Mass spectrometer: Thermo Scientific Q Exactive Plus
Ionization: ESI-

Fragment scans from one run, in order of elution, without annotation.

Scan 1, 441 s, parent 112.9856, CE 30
mz	Intensity [%]
99.309	100
97.441	92
78.393	89
53.312	88
56.240	79
85.210	76

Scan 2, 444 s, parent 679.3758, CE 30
mz	Intensity [%]
61.988	100
70.618	51
307.587	47
104.520	43
84.500	42
174.784	38
69.303	37

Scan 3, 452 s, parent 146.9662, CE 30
mz	Intensity [%]
61.988	100
102.949	23
87.925	11
68.530	10
97.441	10
68.533	6
74.867	5
128.704	5
97.435	4
75.829	4
84.287	4
53.682	4
59.296	4
62.881	4

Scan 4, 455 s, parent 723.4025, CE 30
mz	Intensity [%]
61.988	100
126.705	37
52.303	35
134.155	34
108.400	33
124.508	32
78.077	31
92.412	30
97.440	29
118.392	29
80.606	28

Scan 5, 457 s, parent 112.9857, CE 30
mz	Intensity [%]
88.458	100
74.137	65

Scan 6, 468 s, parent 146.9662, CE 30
mz	Intensity [%]
61.988	100
102.949	24
123.946	7
87.925	6

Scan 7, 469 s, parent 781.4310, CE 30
mz	Intensity [%]
97.442	100
97.435	38
772.421	33
354.489	23
68.284	22
697.874	21
103.262	19
100.819	16

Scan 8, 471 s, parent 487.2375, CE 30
mz	Intensity [%]
487.237	100
67.943	5
184.173	1
85.929	1
291.261	1
79.996	1

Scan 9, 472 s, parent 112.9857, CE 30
mz	Intensity [%]
55.623	100
51.092	98
53.467	97
110.144	94
81.972	88
50.575	86

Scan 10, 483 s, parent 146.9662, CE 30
mz	Intensity [%]
61.988	100
102.949	14
87.925	6
58.959	3
131.879	3
122.104	2
86.110	2

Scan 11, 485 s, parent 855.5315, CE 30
mz	Intensity [%]
61.988	100
772.634	62
837.483	54
390.228	52
571.843	49
613.756	47
278.915	45
137.094	39
140.902	37

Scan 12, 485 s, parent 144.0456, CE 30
mz	Intensity [%]
144.045	100
70.493	9
66.012	7
121.556	6
59.913	6
57.805	6

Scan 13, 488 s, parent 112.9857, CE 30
mz	Intensity [%]
85.505	100
64.190	97

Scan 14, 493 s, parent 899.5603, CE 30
mz	Intensity [%]
487.099	100
561.379	94
91.062	93
160.064	80

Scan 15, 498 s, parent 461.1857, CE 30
mz	Intensity [%]
461.185	100
399.185	26
96.960	23
67.995	7
363.219	4
68.000	3
400.187	3
61.988	2
385.166	2
135.048	2
67.000	2

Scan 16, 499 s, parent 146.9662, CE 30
mz	Intensity [%]
61.988	100
102.949	15
87.925	6
123.947	2

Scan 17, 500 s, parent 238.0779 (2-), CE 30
mz	Intensity [%]
238.078	100
96.960	69
379.195	14
68.984	4
68.988	4
195.139	4
97.439	3
380.203	2
320.474	2
58.620	2
276.920	2
196.550	2
67.648	2
380.944	2
78.038	2

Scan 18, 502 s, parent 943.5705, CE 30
mz	Intensity [%]
593.318	100
165.147	90
698.172	83
95.117	75

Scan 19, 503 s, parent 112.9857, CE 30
mz	Intensity [%]
97.442	100
97.435	38
61.498	16

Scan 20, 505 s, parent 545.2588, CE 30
mz	Intensity [%]
61.988	100
545.260	4
482.265	2

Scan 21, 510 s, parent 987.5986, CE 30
mz	Intensity [%]
952.410	100
446.861	78
741.550	74
287.768	67

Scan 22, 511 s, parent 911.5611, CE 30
mz	Intensity [%]
911.559	100
72.993	10
101.024	9
772.495	7
105.056	5
173.847	4
446.735	4
232.962	4
179.114	4
134.101	4

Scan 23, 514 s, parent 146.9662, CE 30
mz	Intensity [%]
61.988	100
102.949	11
87.925	5
123.947	2

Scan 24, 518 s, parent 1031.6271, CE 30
mz	Intensity [%]
771.999	100
223.192	95
902.872	75
462.135	71
706.365	68
307.951	62

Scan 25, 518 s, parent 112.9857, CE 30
mz	Intensity [%]
97.440	100
111.483	75
72.074	74
72.353	66
64.818	66
68.236	63

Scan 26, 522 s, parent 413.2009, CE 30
mz	Intensity [%]
413.201	100
96.960	33

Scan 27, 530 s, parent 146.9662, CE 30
mz	Intensity [%]
61.988	100
102.949	14
123.947	3
122.887	2

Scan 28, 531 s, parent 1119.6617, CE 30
mz	Intensity [%]
772.694	100
760.324	97
89.072	95
326.269	95
978.437	95
587.470	92
837.519	91
507.189	90
221.932	87
90.983	83
373.976	83
192.873	80
222.073	80
94.973	74

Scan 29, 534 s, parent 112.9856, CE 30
mz	Intensity [%]
70.432	100
78.743	93
54.534	92
51.401	87

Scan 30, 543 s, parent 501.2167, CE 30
mz	Intensity [%]
501.216	100
96.960	21
67.920	7
339.856	1
61.988	1

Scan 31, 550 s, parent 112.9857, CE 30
mz	Intensity [%]
57.720	100
58.449	96
74.313	95
51.677	87

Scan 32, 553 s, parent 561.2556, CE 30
mz	Intensity [%]
121.030	100
561.256	93
59.014	5
105.055	3
70.095	3
61.030	3
61.988	3
506.459	3
80.994	3
292.150	2

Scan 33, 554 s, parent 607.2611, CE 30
mz	Intensity [%]
67.782	100
97.438	52
67.778	27
138.825	13
135.647	13
136.802	12
243.364	12
324.982	12
427.117	11
209.314	11
53.663	11
101.466	10

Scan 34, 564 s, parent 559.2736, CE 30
mz	Intensity [%]
61.988	100
559.267	6
496.275	3
96.960	3

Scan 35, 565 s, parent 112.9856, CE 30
mz	Intensity [%]
106.372	100
100.244	89
64.532	79
52.695	78
67.324	77
55.007	74
84.779	73

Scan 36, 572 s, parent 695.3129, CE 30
mz	Intensity [%]
363.134	100
611.284	74
61.988	59
584.895	36
513.027	33
286.870	29

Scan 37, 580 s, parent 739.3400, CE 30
mz	Intensity [%]
225.286	100
617.687	95
456.514	91
310.146	77
693.852	77
330.932	71
110.870	61

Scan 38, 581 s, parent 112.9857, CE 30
mz	Intensity [%]
72.076	100
72.849	98
84.277	94
98.558	91
60.205	85
91.047	82

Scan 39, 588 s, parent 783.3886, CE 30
mz	Intensity [%]
68.020	100
772.610	21
338.668	18
209.017	17
771.626	17
619.569	17
720.718	16
205.902	14

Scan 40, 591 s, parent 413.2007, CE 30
mz	Intensity [%]
413.201	100
96.960	55

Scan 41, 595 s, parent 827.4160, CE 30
mz	Intensity [%]
772.638	100
638.846	78
596.350	77
675.635	74
353.409	70
658.973	68
100.103	64
109.106	57

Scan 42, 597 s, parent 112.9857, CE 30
mz	Intensity [%]
70.318	100
53.013	86
65.209	83
99.000	81
51.542	74

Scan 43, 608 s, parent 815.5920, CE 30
mz	Intensity [%]
407.280	100
408.284	14

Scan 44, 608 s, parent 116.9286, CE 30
mz	Intensity [%]
108.705	100
104.943	96
69.694	91
71.869	90
97.952	88
100.822	88
102.166	85
70.619	82

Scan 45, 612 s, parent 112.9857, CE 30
mz	Intensity [%]
70.316	100
95.531	84
55.786	78
50.987	68
88.243	65
74.555	64
60.924	63
75.453	63
53.309	60

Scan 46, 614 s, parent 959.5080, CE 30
mz	Intensity [%]
590.181	100
565.628	97
770.246	92
248.038	87
379.918	86
161.009	85
493.299	85
523.457	84
161.919	77
126.102	76
179.881	75
182.136	75

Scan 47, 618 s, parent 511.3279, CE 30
mz	Intensity [%]
465.323	100
67.903	22
511.328	12
466.327	12
67.907	8
61.988	5
509.266	5
211.058	5
205.952	4
299.274	4

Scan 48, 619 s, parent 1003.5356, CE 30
mz	Intensity [%]
772.226	100
973.026	84
901.962	80
484.459	74
384.404	72

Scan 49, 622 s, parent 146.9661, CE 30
mz	Intensity [%]
61.988	100
102.949	17
87.925	8
123.946	3
87.003	2
101.093	2

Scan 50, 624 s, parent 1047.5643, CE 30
mz	Intensity [%]
796.875	100
919.449	98
174.105	94
106.064	80

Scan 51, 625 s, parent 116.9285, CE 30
mz	Intensity [%]
64.988	100
64.801	91
70.626	80
62.382	74
58.636	73
62.660	73
82.781	73
109.932	72
